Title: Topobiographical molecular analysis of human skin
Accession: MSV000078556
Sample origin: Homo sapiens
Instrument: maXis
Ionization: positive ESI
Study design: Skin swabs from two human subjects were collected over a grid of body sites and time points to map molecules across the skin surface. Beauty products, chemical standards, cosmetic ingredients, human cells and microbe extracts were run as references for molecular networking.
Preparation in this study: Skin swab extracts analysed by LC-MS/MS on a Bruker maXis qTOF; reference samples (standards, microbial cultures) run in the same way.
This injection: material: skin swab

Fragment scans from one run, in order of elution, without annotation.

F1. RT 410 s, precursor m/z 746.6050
(113.133 0.210) / (133.082 0.295) / (134.089 0.200) / (183.219 0.210) / (210.070 0.257) / (221.138 0.409) / (232.993 0.210) / (353.205 0.219) / (355.286 0.210) / (547.334 0.295) / (572.742 0.210) / (719.963 0.219) / (729.539 1.000) / (730.542 0.324)

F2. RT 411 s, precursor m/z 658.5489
(127.148 0.081) / (133.086 0.199) / (161.118 0.070) / (177.113 0.243) / (221.141 0.111) / (309.193 0.102) / (315.291 0.089) / (459.281 0.275) / (460.284 0.097) / (593.117 0.081) / (619.305 0.092) / (641.484 1.000) / (642.484 0.510) / (643.485 0.197)

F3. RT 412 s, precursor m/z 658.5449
(131.070 0.091) / (133.086 0.156) / (161.118 0.127) / (177.118 0.086) / (178.114 0.100) / (183.211 0.115) / (271.265 0.171) / (315.286 0.183) / (353.233 0.136) / (397.234 0.086) / (553.430 0.112) / (641.485 1.000) / (642.486 0.301) / (643.496 0.148)

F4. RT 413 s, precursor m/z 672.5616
(163.076 0.281) / (173.153 1.000) / (175.113 0.270) / (188.100 0.303) / (231.193 0.528) / (233.176 0.247) / (347.282 0.247) / (349.182 0.258) / (376.771 0.270) / (523.390 0.247) / (569.383 0.247) / (655.494 0.427) / (657.497 0.438) / (670.418 0.281)

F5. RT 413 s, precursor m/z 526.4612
(133.087 0.281) / (177.111 0.168) / (221.136 0.160) / (239.148 0.077) / (266.171 0.073) / (271.261 0.081) / (283.174 0.077) / (315.286 0.085) / (317.300 0.073) / (327.201 0.659) / (328.205 0.156) / (509.405 1.000) / (510.409 0.316) / (511.413 0.154)

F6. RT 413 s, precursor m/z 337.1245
(153.989 0.792) / (209.949 0.917) / (257.227 0.833) / (319.279 0.833) / (335.184 1.000)

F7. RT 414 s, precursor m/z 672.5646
(117.093 0.167) / (163.077 0.167) / (173.153 1.000) / (174.156 0.191) / (231.195 0.601) / (233.172 0.173) / (251.188 0.322) / (309.235 0.220) / (331.189 0.250) / (339.812 0.179) / (347.279 0.292) / (483.342 0.226) / (655.496 0.619) / (656.505 0.256)

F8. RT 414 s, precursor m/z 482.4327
(133.084 0.211) / (177.111 0.168) / (221.141 0.047) / (271.263 0.073) / (283.175 0.656) / (284.179 0.189) / (315.291 0.050) / (327.837 0.041) / (399.312 0.045) / (465.378 1.000) / (466.381 0.363) / (467.378 0.062)

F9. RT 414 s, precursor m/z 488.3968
(115.967 0.778) / (127.990 0.778) / (134.089 0.704) / (169.078 0.815) / (198.089 0.778) / (225.140 0.852) / (236.930 0.815) / (259.175 1.000) / (283.188 0.815) / (311.206 0.778) / (351.150 0.778) / (358.249 0.741) / (397.244 0.778) / (486.410 0.778)

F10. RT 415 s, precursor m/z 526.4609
(133.086 0.206) / (177.113 0.325) / (183.211 0.093) / (221.138 0.088) / (265.163 0.063) / (271.266 0.070) / (283.177 0.066) / (309.188 0.076) / (315.293 0.070) / (316.293 0.102) / (327.200 0.689) / (328.204 0.104) / (509.404 1.000) / (510.408 0.394)

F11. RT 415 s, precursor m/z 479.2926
(133.087 0.143) / (177.110 0.106) / (195.123 0.056) / (221.137 0.056) / (226.188 0.050) / (271.263 0.080) / (283.176 0.341) / (293.034 0.050) / (315.302 0.054) / (399.309 0.359) / (400.307 0.159) / (465.328 0.060) / (465.379 1.000) / (466.379 0.100)

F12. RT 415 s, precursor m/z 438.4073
(133.086 0.241) / (135.101 0.042) / (162.137 0.042) / (177.112 0.146) / (184.215 0.046) / (195.123 0.101) / (205.149 0.044) / (221.138 0.110) / (239.149 1.000) / (240.154 0.074) / (397.168 0.076) / (421.353 0.659) / (422.352 0.306) / (423.356 0.088)

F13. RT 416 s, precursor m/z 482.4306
(106.946 0.077) / (123.082 0.098) / (132.004 0.077) / (149.097 0.077) / (177.114 0.195) / (283.174 0.704) / (284.175 0.146) / (315.282 0.087) / (364.864 0.084) / (384.251 0.087) / (397.263 0.087) / (421.349 0.101) / (465.378 1.000) / (466.382 0.219)

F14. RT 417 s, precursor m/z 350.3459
(107.075 0.055) / (133.087 0.174) / (137.131 0.059) / (151.097 1.000) / (152.100 0.143) / (183.210 0.046) / (184.215 0.048) / (271.263 0.067) / (288.073 0.046) / (311.052 0.048) / (331.287 0.046) / (333.299 0.244) / (334.309 0.061) / (335.305 0.071)

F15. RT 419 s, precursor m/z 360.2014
(105.033 0.501) / (117.066 0.069) / (138.087 0.069) / (162.968 0.069) / (163.075 1.000) / (164.081 0.200) / (275.849 0.066) / (281.249 0.046) / (344.188 0.089) / (358.213 0.069)

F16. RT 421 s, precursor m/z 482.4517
(127.146 0.085) / (133.087 0.226) / (134.094 0.097) / (177.114 0.107) / (214.995 0.069) / (221.136 0.110) / (267.167 0.072) / (272.271 0.113) / (283.177 0.295) / (315.283 0.191) / (342.217 0.075) / (465.380 1.000) / (466.382 0.204) / (467.388 0.116)

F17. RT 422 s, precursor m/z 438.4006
(87.027 0.092) / (107.073 0.096) / (133.086 0.408) / (151.098 0.104) / (183.212 0.154) / (188.127 0.088) / (195.129 0.104) / (227.234 0.131) / (228.246 0.115) / (239.150 0.489) / (240.153 0.108) / (357.290 0.169) / (421.352 1.000) / (422.353 0.400)

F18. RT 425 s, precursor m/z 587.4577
(133.089 0.425) / (135.076 0.288) / (220.944 0.275) / (277.191 0.313) / (329.311 0.313) / (395.072 0.275) / (461.273 0.350) / (479.250 0.288) / (492.269 0.288) / (509.404 1.000) / (510.418 0.325) / (578.914 0.951) / (579.401 0.300) / (581.377 0.463)

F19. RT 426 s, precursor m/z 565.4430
(133.090 0.300) / (177.112 0.344) / (306.249 0.289) / (322.913 0.300) / (365.141 0.378) / (462.080 0.278) / (512.881 0.289) / (556.894 1.000) / (557.403 0.656) / (557.902 0.733) / (558.391 0.389) / (559.376 0.367) / (559.871 0.411) / (562.855 0.267)

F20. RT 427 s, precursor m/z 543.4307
(102.072 0.179) / (133.085 0.510) / (166.090 0.212) / (221.145 0.185) / (277.698 0.172) / (350.279 0.179) / (352.750 0.192) / (436.782 0.159) / (439.249 0.166) / (513.882 0.166) / (534.886 0.523) / (535.389 1.000) / (535.876 0.172) / (537.359 0.205)

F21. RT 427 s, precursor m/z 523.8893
(124.080 0.157) / (155.096 0.152) / (327.772 0.169) / (415.270 0.174) / (469.335 0.174) / (512.868 0.494) / (513.374 0.393) / (513.871 0.242) / (514.372 0.180) / (515.346 0.208) / (515.855 0.174) / (516.352 0.337) / (521.383 0.826) / (521.885 1.000)

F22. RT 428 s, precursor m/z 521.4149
(131.069 0.216) / (133.088 0.230) / (177.115 0.158) / (210.116 0.117) / (296.194 0.117) / (306.235 0.122) / (371.786 0.117) / (470.227 0.126) / (501.313 0.122) / (512.869 1.000) / (513.372 0.441) / (513.877 0.374) / (515.351 0.374) / (515.846 0.266)

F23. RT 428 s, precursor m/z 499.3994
(124.080 0.263) / (133.088 0.341) / (155.096 0.150) / (265.166 0.168) / (274.180 0.168) / (405.188 0.156) / (440.829 0.174) / (451.808 0.204) / (490.858 1.000) / (491.363 0.785) / (491.855 0.353) / (493.338 0.305) / (497.031 0.156) / (497.353 0.245)

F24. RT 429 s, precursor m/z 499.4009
(133.083 0.105) / (177.116 0.147) / (333.193 0.140) / (384.238 0.115) / (427.317 0.098) / (448.844 0.105) / (453.290 0.168) / (482.346 0.129) / (490.861 1.000) / (491.362 0.682) / (491.859 0.213) / (493.335 0.584) / (493.830 0.143) / (497.362 0.192)

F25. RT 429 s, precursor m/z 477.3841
(102.066 0.093) / (133.086 0.244) / (199.120 0.100) / (274.187 0.100) / (362.224 0.097) / (370.736 0.229) / (460.335 0.254) / (460.858 0.097) / (468.843 1.000) / (469.344 0.337) / (469.846 0.143) / (471.323 0.229) / (471.827 0.147) / (475.371 0.104)

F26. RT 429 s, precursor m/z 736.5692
(115.110 0.489) / (133.101 0.489) / (265.163 0.489) / (273.184 0.489) / (280.115 0.467) / (282.185 0.444) / (328.031 0.444) / (369.252 0.489) / (543.283 0.511) / (547.359 0.467) / (580.293 0.467) / (729.785 0.578) / (732.575 1.000) / (733.589 0.556)

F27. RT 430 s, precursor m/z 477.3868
(133.086 0.100) / (243.153 0.107) / (276.158 0.064) / (349.781 0.069) / (362.226 0.080) / (370.736 0.064) / (371.236 0.080) / (460.839 0.076) / (468.848 1.000) / (469.349 0.491) / (469.848 0.168) / (471.322 0.298) / (471.823 0.173) / (472.327 0.067)

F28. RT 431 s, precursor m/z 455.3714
(177.110 0.125) / (340.213 0.148) / (340.708 0.116) / (348.725 0.137) / (349.224 0.157) / (351.202 0.189) / (352.246 0.116) / (438.326 0.128) / (446.832 1.000) / (447.335 0.515) / (447.833 0.151) / (448.330 0.125) / (449.313 0.186) / (449.813 0.515)

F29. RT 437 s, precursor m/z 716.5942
(124.080 0.200) / (155.099 0.200) / (166.918 0.177) / (177.115 0.208) / (211.094 0.192) / (221.140 0.277) / (242.149 0.200) / (265.156 0.177) / (316.769 0.177) / (354.215 0.246) / (503.305 0.177) / (567.436 0.208) / (699.525 1.000) / (700.525 0.323)

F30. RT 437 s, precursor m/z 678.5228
(245.159 0.294) / (285.274 0.271) / (311.299 0.282) / (330.217 0.282) / (337.105 0.435) / (338.105 0.365) / (365.139 1.000) / (366.136 0.565) / (472.255 0.400) / (650.679 0.259) / (657.498 0.271) / (675.472 0.259) / (675.538 0.529) / (676.938 0.271)

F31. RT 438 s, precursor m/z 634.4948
(133.086 1.000) / (146.090 0.562) / (177.113 0.917) / (192.107 0.604) / (232.132 0.521) / (254.137 0.604) / (354.926 0.542) / (365.140 0.604) / (446.079 0.584) / (450.250 0.584) / (524.345 0.646) / (630.506 0.646) / (631.513 0.542) / (632.517 0.625)

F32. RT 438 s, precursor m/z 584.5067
(133.085 0.239) / (177.109 0.188) / (221.137 0.101) / (283.173 0.128) / (285.273 0.142) / (288.191 0.110) / (329.304 0.174) / (370.924 0.106) / (371.225 0.101) / (487.911 0.115) / (567.446 1.000) / (568.454 0.514) / (581.370 0.156) / (582.358 0.170)

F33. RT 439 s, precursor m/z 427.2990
(90.976 0.089) / (133.086 0.135) / (151.096 0.461) / (166.087 0.110) / (245.050 0.085) / (273.072 0.082) / (285.275 0.152) / (286.277 0.082) / (347.316 0.411) / (348.321 0.121) / (384.194 1.000) / (385.194 0.503) / (386.202 0.106) / (427.300 0.624)

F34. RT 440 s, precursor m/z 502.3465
(105.036 0.087) / (112.088 0.181) / (113.080 0.087) / (141.113 1.000) / (142.115 0.122) / (143.125 0.122) / (149.019 0.094) / (159.113 0.087) / (173.135 0.079) / (231.121 0.106) / (278.065 0.083) / (384.195 0.079) / (447.806 0.083) / (499.374 0.122)

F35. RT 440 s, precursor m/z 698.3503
(102.069 0.204) / (133.086 0.194) / (168.109 0.167) / (177.092 0.231) / (177.112 0.218) / (221.135 0.116) / (243.143 0.143) / (265.163 0.163) / (333.178 0.119) / (337.104 1.000) / (338.109 0.391) / (339.113 0.126) / (569.306 0.109) / (695.475 0.109)

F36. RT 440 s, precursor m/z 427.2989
(127.148 0.082) / (133.085 0.212) / (151.096 0.762) / (151.128 0.062) / (197.227 0.067) / (272.064 0.079) / (285.282 0.101) / (303.285 0.089) / (347.318 0.627) / (348.321 0.224) / (365.658 0.062) / (384.193 1.000) / (385.194 0.411) / (427.304 0.870)

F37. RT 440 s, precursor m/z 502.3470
(98.004 0.072) / (98.069 0.060) / (100.109 0.069) / (112.086 0.282) / (141.115 1.000) / (142.115 0.093) / (205.086 0.057) / (244.040 0.057) / (252.232 0.060) / (305.171 0.060) / (387.051 0.063) / (419.239 0.066) / (420.237 0.066) / (456.133 0.066)

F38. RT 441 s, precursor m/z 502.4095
(112.085 0.325) / (141.112 1.000) / (142.114 0.217) / (146.094 0.145) / (175.060 0.120) / (175.126 0.120) / (179.009 0.138) / (357.229 0.132) / (419.243 0.120) / (428.320 0.132) / (431.292 0.120) / (453.080 0.138) / (465.228 0.325) / (482.403 0.163)

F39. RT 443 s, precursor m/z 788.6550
(133.085 0.633) / (173.154 0.721) / (175.134 0.515) / (193.111 0.500) / (221.141 0.412) / (231.196 1.000) / (232.204 0.544) / (241.178 0.368) / (250.165 0.397) / (289.237 0.544) / (451.275 0.397) / (454.525 0.427) / (526.295 0.397) / (785.907 0.368)

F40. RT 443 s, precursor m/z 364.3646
(105.032 0.235) / (151.095 0.592) / (179.089 0.235) / (195.123 0.194) / (232.070 0.408) / (233.072 0.235) / (250.089 0.194) / (250.908 0.194) / (251.081 0.204) / (345.195 0.214) / (347.313 1.000) / (348.319 0.357) / (349.327 0.224)

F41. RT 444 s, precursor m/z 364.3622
(113.141 0.121) / (127.141 0.127) / (133.085 0.273) / (151.096 1.000) / (152.098 0.182) / (185.963 0.164) / (243.098 0.158) / (324.182 0.158) / (347.314 0.388) / (348.322 0.260)

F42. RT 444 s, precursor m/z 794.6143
(115.112 0.293) / (161.040 0.306) / (175.157 0.306) / (210.122 0.333) / (230.152 0.360) / (276.152 0.320) / (317.707 0.360) / (355.781 0.320) / (402.791 0.373) / (767.144 0.306) / (790.245 0.306) / (790.614 0.787) / (790.904 0.373) / (791.621 1.000)

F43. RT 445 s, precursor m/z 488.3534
(89.060 0.077) / (133.089 0.073) / (190.161 0.077) / (195.123 0.123) / (196.124 0.077) / (338.052 0.077) / (383.169 0.077) / (383.870 0.073) / (391.342 1.000) / (392.346 0.410) / (393.348 0.149) / (408.370 0.115) / (413.325 0.138) / (429.367 0.077)

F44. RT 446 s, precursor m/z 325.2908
(112.116 0.390) / (123.898 0.322) / (127.146 0.322) / (129.090 0.339) / (135.097 0.373) / (141.165 0.339) / (216.048 0.322) / (263.282 0.339) / (285.279 1.000) / (285.921 0.339) / (286.283 0.356) / (303.286 0.424)

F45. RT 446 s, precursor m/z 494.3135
(107.088 0.045) / (147.048 0.052) / (180.177 0.048) / (207.130 0.045) / (283.174 0.048) / (295.904 0.052) / (351.254 0.045) / (413.323 1.000) / (414.327 0.582) / (415.330 0.145)

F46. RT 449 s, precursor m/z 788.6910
(101.097 0.185) / (115.111 0.182) / (117.090 0.134) / (159.139 0.108) / (173.154 1.000) / (175.131 0.134) / (231.195 0.778) / (249.209 0.114) / (289.237 0.370) / (290.243 0.105) / (347.278 0.154) / (349.255 0.103) / (771.580 0.299) / (772.578 0.245)

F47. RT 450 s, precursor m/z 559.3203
(107.962 0.585) / (142.939 0.757) / (177.108 0.634) / (255.095 0.634) / (265.173 0.707) / (274.174 0.537) / (332.106 0.512) / (381.696 0.659) / (480.422 1.000) / (481.441 0.927) / (508.021 0.512) / (540.354 0.683) / (554.350 0.512) / (556.998 0.659)

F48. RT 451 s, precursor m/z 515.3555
(117.092 0.098) / (133.085 0.156) / (137.101 0.086) / (177.090 0.160) / (177.110 0.109) / (239.152 0.172) / (285.283 0.203) / (330.318 0.094) / (337.310 0.090) / (380.178 0.082) / (391.340 0.098) / (435.368 1.000) / (436.366 0.270) / (513.359 0.160)

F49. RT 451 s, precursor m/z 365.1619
(143.956 0.950) / (223.208 1.000) / (305.244 1.000)

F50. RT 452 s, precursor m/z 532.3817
(124.994 0.080) / (155.099 0.088) / (177.110 0.084) / (221.189 0.088) / (222.140 0.080) / (239.148 0.107) / (309.280 0.218) / (435.367 1.000) / (436.370 0.420) / (441.447 0.092) / (452.391 0.779) / (453.399 0.115) / (530.385 0.103) / (532.376 0.095)

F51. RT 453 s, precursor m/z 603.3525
(142.061 0.579) / (221.080 0.631) / (239.090 1.000) / (243.112 0.553) / (253.136 0.606) / (266.103 0.500) / (294.694 0.553) / (298.739 0.606) / (303.233 0.658) / (365.145 0.579) / (523.435 0.579) / (524.360 0.631) / (524.444 0.974) / (600.463 0.526)

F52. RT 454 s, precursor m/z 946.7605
(109.097 0.291) / (182.111 0.279) / (186.894 0.279) / (233.063 0.279) / (273.203 0.241) / (338.110 0.266) / (343.860 0.266) / (347.204 0.304) / (426.048 0.279) / (603.301 0.266) / (929.689 0.304) / (935.354 0.253) / (943.993 0.253) / (944.690 1.000)

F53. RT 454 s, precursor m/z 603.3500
(117.089 0.568) / (123.080 0.392) / (216.171 0.431) / (239.088 0.588) / (261.111 0.568) / (267.116 0.412) / (323.234 0.529) / (333.872 0.431) / (365.135 0.863) / (373.897 0.490) / (441.326 0.412) / (483.366 0.745) / (523.425 0.568) / (524.442 1.000)

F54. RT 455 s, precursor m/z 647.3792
(142.940 0.364) / (232.123 0.254) / (237.135 0.254) / (239.086 0.245) / (309.124 0.364) / (337.105 0.509) / (466.359 0.254) / (527.392 1.000) / (528.406 0.446) / (543.399 0.309) / (567.452 0.245) / (568.475 0.273) / (591.380 0.327) / (645.441 0.227)

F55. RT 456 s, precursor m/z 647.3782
(142.940 0.239) / (177.106 0.232) / (195.060 0.204) / (244.130 0.246) / (337.108 0.422) / (353.220 0.239) / (371.224 0.197) / (527.393 1.000) / (528.394 0.253) / (567.446 0.296) / (569.471 0.218) / (637.461 0.232) / (643.489 0.275) / (644.525 0.239)

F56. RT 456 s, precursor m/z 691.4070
(133.089 0.220) / (142.944 0.239) / (195.059 0.284) / (243.119 0.257) / (283.111 0.239) / (319.059 0.257) / (324.232 0.239) / (483.371 0.220) / (527.395 0.413) / (571.417 0.624) / (572.416 1.000) / (573.432 0.376) / (590.448 0.321) / (680.982 0.422)

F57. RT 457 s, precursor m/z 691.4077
(142.937 0.189) / (221.074 0.213) / (239.087 0.354) / (243.124 0.238) / (265.099 0.189) / (283.115 0.189) / (309.130 0.219) / (331.186 0.195) / (353.149 0.268) / (375.190 0.183) / (571.417 1.000) / (572.418 0.536) / (591.441 0.299) / (611.471 0.268)

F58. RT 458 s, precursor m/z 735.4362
(115.077 0.173) / (165.084 0.160) / (224.770 0.173) / (283.111 0.173) / (329.249 0.179) / (446.860 0.167) / (615.443 1.000) / (616.447 0.385) / (617.457 0.263) / (633.452 0.365) / (634.466 0.167) / (635.461 0.308) / (655.440 0.160) / (655.516 0.192)

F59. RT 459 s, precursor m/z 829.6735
(115.112 0.301) / (117.091 0.122) / (173.153 1.000) / (174.158 0.050) / (175.132 0.084) / (231.195 0.617) / (232.199 0.110) / (233.176 0.091) / (289.238 0.197) / (290.240 0.050) / (291.215 0.050) / (309.280 0.069) / (347.277 0.084) / (465.342 0.045)

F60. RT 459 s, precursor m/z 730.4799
(615.441 0.064) / (633.456 1.000) / (634.460 0.522) / (635.464 0.127) / (649.428 0.048)
